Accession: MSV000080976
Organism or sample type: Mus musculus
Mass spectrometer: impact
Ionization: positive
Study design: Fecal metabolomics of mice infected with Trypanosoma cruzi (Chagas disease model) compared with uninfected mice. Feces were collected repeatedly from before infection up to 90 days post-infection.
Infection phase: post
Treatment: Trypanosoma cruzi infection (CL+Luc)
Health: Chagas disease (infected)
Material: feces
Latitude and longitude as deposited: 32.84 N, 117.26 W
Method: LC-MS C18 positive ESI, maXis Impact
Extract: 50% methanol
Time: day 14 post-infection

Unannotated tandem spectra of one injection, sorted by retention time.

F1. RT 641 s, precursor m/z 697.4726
m/z (Th)            relative abundance
117.0944            7
389.2522            7
424.2737            7
447.2915            10
453.2942            8
505.3348            7
621.4163            7
651.4228            7
679.4556            8
697.4741            100

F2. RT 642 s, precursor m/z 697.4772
m/z (Th)            relative abundance
117.0950            6
389.2526            6
424.2752            7
438.2902            7
447.2935            8
453.2945            7
505.3355            7
621.4160            7
679.4612            8
697.4767            100

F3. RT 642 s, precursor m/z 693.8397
m/z (Th)            relative abundance
117.0949            94
424.2757            82
438.2917            84
447.2953            100
453.2958            86
482.3163            85
505.3364            88
563.3784            90
621.4189            87
679.4620            85

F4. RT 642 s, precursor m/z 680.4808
m/z (Th)            relative abundance
117.0957            22
447.2934            20
677.4596            100
677.7096            47
677.7955            63
677.9597            29
678.1307            53
678.4576            49
678.6985            40
678.9515            28

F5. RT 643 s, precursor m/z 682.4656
m/z (Th)            relative abundance
431.2808            6
438.2908            5
447.2934            9
460.3035            6
505.3347            7
621.4199            7
665.4455            6
678.9508            6
679.4579            8
682.4679            100

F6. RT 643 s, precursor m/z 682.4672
m/z (Th)            relative abundance
117.0949            6
389.2536            6
433.2799            6
438.2918            5
447.2956            7
460.3052            6
489.3221            6
505.3376            5
679.4581            7
682.4675            100

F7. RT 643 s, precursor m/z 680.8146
m/z (Th)            relative abundance
117.0955            46
447.2950            61
505.3370            46
677.4602            88
677.7127            66
677.7960            100
677.9618            47
678.1282            53
678.4548            70
678.7017            55

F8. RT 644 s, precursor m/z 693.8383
m/z (Th)            relative abundance
117.0951            90
419.2633            75
424.2747            74
447.2948            100
453.2961            79
477.3047            75
482.3166            75
563.3787            86
621.4199            72
679.4619            87

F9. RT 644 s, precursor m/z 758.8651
m/z (Th)            relative abundance
117.0951            71
157.1259            40
175.1362            71
233.1789            48
447.2935            43
679.4623            42
755.1703            48
755.5085            100
755.8425            97
756.1774            57

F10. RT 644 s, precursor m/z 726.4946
m/z (Th)            relative abundance
99.0840             6
117.0947            11
409.2681            7
438.2900            7
447.2952            8
467.3114            6
563.3781            7
621.4183            8
724.9930            10
726.4938            100

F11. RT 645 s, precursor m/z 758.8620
m/z (Th)            relative abundance
117.0945            100
175.1359            67
447.2946            59
505.3348            49
679.4607            54
737.4990            49
755.1716            61
755.5041            91
755.8429            85
756.1749            56

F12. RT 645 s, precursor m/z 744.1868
m/z (Th)            relative abundance
117.0948            39
175.1359            30
233.1768            20
447.2924            20
505.3360            21
679.4582            21
740.8317            87
741.1667            100
741.5002            68
741.8338            31

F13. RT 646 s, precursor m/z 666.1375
m/z (Th)            relative abundance
409.2664            17
438.2908            16
447.2932            24
505.3338            21
563.3754            18
621.4174            22
662.7820            69
663.1186            100
663.4509            58
663.7859            31

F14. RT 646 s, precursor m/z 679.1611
m/z (Th)            relative abundance
117.0946            80
431.2794            71
433.2775            71
438.2897            76
447.2931            100
460.3009            73
563.3774            77
621.4173            69
665.4423            72
677.4574            100

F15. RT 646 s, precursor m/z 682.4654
m/z (Th)            relative abundance
117.0947            5
389.2525            5
431.2812            5
433.2792            5
447.2934            6
505.3350            5
563.3773            5
621.4177            5
679.4603            6
682.4655            100

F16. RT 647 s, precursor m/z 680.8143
m/z (Th)            relative abundance
117.0945            82
175.1365            73
389.2512            75
433.2772            78
447.2924            100
460.3019            70
491.3199            71
505.3355            95
621.4181            84
665.4437            77

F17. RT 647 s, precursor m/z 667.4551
m/z (Th)            relative abundance
380.2492            7
389.2531            10
409.2680            9
438.2899            9
447.2934            12
467.3110            10
505.3353            10
563.3762            9
621.4188            10
667.4561            100

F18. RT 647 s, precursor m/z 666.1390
m/z (Th)            relative abundance
389.2519            52
409.2690            45
438.2900            50
447.2932            65
505.3358            55
563.3773            55
621.4196            56
662.7851            61
663.1183            100
663.4528            65

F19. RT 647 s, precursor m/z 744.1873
m/z (Th)            relative abundance
117.0951            100
157.1257            56
175.1361            72
447.2938            61
505.3364            58
679.4589            60
737.5012            65
740.4960            58
740.8312            85
741.1678            87

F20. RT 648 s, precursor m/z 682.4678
m/z (Th)            relative abundance
117.0951            5
389.2530            6
433.2793            5
447.2955            6
460.3045            5
489.3235            5
505.3367            5
621.4198            5
679.4604            5
682.4686            100

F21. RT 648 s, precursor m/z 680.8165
m/z (Th)            relative abundance
117.0951            100
175.1373            87
389.2534            85
433.2804            83
447.2930            99
491.3206            76
505.3367            93
563.3761            75
621.4203            84
665.4473            93

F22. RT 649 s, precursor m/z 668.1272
m/z (Th)            relative abundance
380.2495            9
389.2534            12
409.2696            13
438.2910            12
447.2952            16
467.3115            11
505.3354            14
563.3785            13
621.4202            13
668.1274            100

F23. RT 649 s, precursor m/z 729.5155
m/z (Th)            relative abundance
117.0948            52
175.1366            31
447.2955            33
475.3104            31
563.3768            28
621.4185            29
679.4593            31
726.1626            65
726.4929            100
726.8276            71

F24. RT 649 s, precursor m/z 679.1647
m/z (Th)            relative abundance
117.0947            100
389.2535            87
402.2631            84
431.2832            81
433.2792            80
447.2955            90
491.3202            76
505.3355            90
621.4193            79
665.4474            78

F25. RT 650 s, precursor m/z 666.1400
m/z (Th)            relative abundance
117.0954            46
389.2533            64
409.2694            56
438.2898            57
447.2950            100
467.3120            51
496.3316            46
505.3361            80
563.3776            74
621.4190            80

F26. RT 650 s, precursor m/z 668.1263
m/z (Th)            relative abundance
389.2526            11
409.2689            12
438.2906            12
447.2948            13
467.3112            11
496.3325            9
505.3351            11
563.3780            10
621.4175            11
668.1260            100

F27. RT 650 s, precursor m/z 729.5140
m/z (Th)            relative abundance
117.0951            78
157.1256            53
175.1368            80
447.2942            66
505.3356            69
621.4186            60
679.4604            55
726.1583            73
726.4935            100
726.8293            64

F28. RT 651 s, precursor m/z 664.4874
m/z (Th)            relative abundance
380.2485            50
389.2534            71
409.2697            69
438.2902            71
447.2948            100
467.3122            66
496.3327            53
505.3364            69
563.3774            75
621.4193            82

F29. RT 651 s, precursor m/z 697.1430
m/z (Th)            relative abundance
117.0948            8
175.1366            5
389.2520            5
409.2704            5
447.2938            7
453.2968            6
621.4181            6
679.4615            5
693.7138            5
697.1432            100

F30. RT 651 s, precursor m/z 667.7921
m/z (Th)            relative abundance
389.2538            7
409.2704            7
438.2913            8
447.2952            10
467.3116            7
496.3327            6
505.3368            9
563.3777            8
621.4208            9
667.7924            100
